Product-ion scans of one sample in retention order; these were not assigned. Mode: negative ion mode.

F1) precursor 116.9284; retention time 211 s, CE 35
99.9255 100
116.9282 85
73.0292 9

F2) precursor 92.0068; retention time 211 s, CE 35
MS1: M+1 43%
86.1805 100
67.0896 77
66.2401 74
59.6761 67
61.6395 67

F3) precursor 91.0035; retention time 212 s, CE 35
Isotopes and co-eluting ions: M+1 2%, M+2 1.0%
72.9928 100
79.2795 89
58.5480 85

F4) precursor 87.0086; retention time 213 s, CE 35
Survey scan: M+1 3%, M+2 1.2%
87.0084 100
72.9001 24
66.0173 22
61.9585 20

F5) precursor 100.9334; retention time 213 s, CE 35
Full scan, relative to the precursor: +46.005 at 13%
57.0343 100
81.1018 52
100.9334 50
83.9307 45

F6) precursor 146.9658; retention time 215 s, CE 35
61.9881 100
102.9317 5
114.9651 2
102.9376 2
71.0133 2
101.0244 2

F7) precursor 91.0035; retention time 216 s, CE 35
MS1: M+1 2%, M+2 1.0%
55.5130 100
61.9367 73
64.0588 71
79.2203 71
75.4956 68
70.4878 68

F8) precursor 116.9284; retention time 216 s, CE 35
99.9255 100
116.9282 89
73.0292 9
71.0499 2

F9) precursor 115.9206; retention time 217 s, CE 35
99.9255 100
115.9204 67
97.9310 29
62.2276 12
69.8100 12
56.7929 11
112.6032 11
67.2910 10
60.3891 10

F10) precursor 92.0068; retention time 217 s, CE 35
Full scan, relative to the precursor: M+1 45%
63.0918 100
57.4576 99
67.6016 93
70.9599 92
78.7064 92
58.8856 91
54.3136 88
51.0322 83

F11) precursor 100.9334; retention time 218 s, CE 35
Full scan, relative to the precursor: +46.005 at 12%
57.0343 100
73.8375 92
50.4297 90
56.5636 85

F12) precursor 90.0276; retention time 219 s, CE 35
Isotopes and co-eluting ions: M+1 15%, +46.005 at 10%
90.0275 100
50.9600 21
61.0312 21

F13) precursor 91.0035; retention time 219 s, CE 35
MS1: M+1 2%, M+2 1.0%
72.9928 100
66.5980 64
69.7449 63
85.1954 60
53.9939 60
55.6394 59
86.7501 57
60.5823 57
79.3132 55

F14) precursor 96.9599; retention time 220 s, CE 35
96.9598 100
79.9571 47
78.9588 44
67.0845 1
66.9680 1

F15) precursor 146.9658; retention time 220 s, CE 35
61.9881 100
102.9318 5
63.3601 2
123.2808 2
55.5023 2
102.1196 2
50.2595 2
62.6461 2

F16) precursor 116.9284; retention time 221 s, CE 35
99.9255 100
116.9282 79
73.0292 8
71.0500 1
59.0135 1

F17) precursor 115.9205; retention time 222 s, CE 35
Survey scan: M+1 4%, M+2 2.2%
99.9255 100
115.9206 79
97.9310 13
63.9857 11

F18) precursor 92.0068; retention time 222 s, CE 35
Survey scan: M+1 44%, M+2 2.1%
82.6546 100
78.5379 98
86.3119 95
63.1203 93
74.5252 87

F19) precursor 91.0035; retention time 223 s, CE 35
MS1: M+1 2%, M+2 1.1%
51.2852 100
58.3137 99
58.4772 95
66.1021 91
71.5539 91

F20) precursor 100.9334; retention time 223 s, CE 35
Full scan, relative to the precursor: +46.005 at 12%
64.7260 100
60.6410 94
83.9305 90
69.3643 87
66.8804 81
54.5736 78

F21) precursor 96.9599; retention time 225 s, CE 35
96.9598 100
79.9571 46
78.9588 43
92.0184 1

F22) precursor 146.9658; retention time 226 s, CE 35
61.9881 100
102.9317 4
101.0241 3
102.9378 3
71.0499 2
127.1218 2
88.0827 2
52.9188 2

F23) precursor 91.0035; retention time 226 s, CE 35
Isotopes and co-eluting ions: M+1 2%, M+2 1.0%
85.3804 100
60.1550 85
73.7381 84
88.6627 82
65.2234 81
79.2453 80
86.3645 79

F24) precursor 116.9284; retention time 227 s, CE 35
99.9255 100
116.9282 91
73.0292 8
71.0499 1

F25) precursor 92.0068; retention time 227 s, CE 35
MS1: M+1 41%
52.3150 100
52.2961 100
76.1226 82

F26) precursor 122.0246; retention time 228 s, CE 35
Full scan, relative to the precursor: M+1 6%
122.0246 100
92.0265 91
94.0297 90
75.0084 61
66.0347 43
66.8805 31
80.8949 30
115.1135 29
79.0500 29
50.0692 28
50.0193 27

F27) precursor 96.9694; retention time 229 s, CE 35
79.9570 100
78.9587 98

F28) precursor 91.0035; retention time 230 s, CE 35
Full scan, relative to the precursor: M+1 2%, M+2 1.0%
89.2978 100
79.9835 98
76.0880 96
85.3848 96
51.9835 95
82.5700 94
75.5615 88

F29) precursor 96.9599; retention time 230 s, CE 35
96.9598 100
79.9571 43
78.9588 41

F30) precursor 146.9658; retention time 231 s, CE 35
61.9881 100
71.0499 12
102.9315 5
101.0243 3
107.0852 2
116.0121 2

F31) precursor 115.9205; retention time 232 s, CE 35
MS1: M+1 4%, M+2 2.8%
99.9254 100
115.9204 80
97.9310 15
98.0244 8
110.8512 8

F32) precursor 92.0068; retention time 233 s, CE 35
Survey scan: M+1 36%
69.9453 100
79.9485 98
68.4230 90
50.0696 85
51.1166 78
85.8371 74

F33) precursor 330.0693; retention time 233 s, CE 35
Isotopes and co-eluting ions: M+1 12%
61.9881 100
149.9815 1
135.0312 1
149.9890 1

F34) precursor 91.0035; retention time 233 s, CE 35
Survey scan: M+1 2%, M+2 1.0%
73.2012 100
55.9828 86

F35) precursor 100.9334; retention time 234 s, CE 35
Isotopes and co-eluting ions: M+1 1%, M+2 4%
100.9332 100
85.6053 61
59.3509 50

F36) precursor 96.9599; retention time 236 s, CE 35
96.9598 100
79.9571 48
78.9588 44
61.9681 1

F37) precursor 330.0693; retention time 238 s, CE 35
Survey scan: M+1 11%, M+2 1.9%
61.9881 100
150.0420 1

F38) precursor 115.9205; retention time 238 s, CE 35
99.9254 100
115.9204 70
97.9311 13
74.0246 10
83.9306 9
99.8518 7

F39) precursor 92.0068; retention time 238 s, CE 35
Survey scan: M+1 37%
67.3217 100
70.4818 93
55.9024 93
89.3872 91
56.5675 90
50.1419 86
85.8632 83

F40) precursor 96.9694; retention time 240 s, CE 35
79.9571 100
78.9588 87
69.9881 2

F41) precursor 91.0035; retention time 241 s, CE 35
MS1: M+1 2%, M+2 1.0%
83.1434 100
64.1180 97
63.6933 91
77.2631 87
66.9966 87
51.7778 82
52.7836 72

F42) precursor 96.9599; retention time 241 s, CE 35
96.9598 100
79.9571 45
78.9587 43
50.9995 1

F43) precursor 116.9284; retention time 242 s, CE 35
99.9255 100
116.9282 85
73.0292 7
71.0499 1

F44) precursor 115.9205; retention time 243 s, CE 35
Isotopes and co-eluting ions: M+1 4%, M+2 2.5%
115.9204 100
99.9255 97
89.9854 11
72.0452 10
75.0185 10
79.0055 9
66.0464 8

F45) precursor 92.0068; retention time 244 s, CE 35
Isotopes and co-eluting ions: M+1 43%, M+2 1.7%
65.0638 100
82.0395 97
72.6220 94
60.6393 94
64.4223 89
75.0138 85
80.4110 78

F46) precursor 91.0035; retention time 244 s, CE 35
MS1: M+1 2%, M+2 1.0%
52.6650 100
52.0596 100
88.1095 97
87.9137 95
63.6530 92
53.2721 91
78.3408 88
53.7633 83

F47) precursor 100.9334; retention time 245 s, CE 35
100.9333 100
87.0209 98
83.9305 97
74.8988 81

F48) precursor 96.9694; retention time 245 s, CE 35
79.9571 100
78.9588 100

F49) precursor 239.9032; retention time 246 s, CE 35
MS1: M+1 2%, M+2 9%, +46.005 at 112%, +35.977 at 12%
149.9881 100
110.0246 81
149.9795 75
149.9718 72
149.9960 54
150.0040 45
224.1898 40
208.8095 38
163.9734 36
88.9951 36
150.0123 35
105.9768 34
58.9179 34

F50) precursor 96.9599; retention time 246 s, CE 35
96.9598 100
78.9588 47
79.9571 46
75.9938 1
86.0731 1

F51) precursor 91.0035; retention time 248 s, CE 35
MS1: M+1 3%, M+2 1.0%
84.2865 100
50.6417 96
78.1103 90
56.9284 90
89.2576 89
74.9307 84
85.3465 84
59.3921 80
61.7137 79
50.1144 78

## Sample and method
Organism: Homo sapiens
MS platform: Thermo Fusion Tribrid Orbitrap
Study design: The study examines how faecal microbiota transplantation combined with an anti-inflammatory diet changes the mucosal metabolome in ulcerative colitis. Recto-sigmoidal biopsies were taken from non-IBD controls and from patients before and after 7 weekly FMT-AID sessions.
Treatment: before FMT-AID
Clinical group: ulcerative colitis
Material: colon biopsy
Sample: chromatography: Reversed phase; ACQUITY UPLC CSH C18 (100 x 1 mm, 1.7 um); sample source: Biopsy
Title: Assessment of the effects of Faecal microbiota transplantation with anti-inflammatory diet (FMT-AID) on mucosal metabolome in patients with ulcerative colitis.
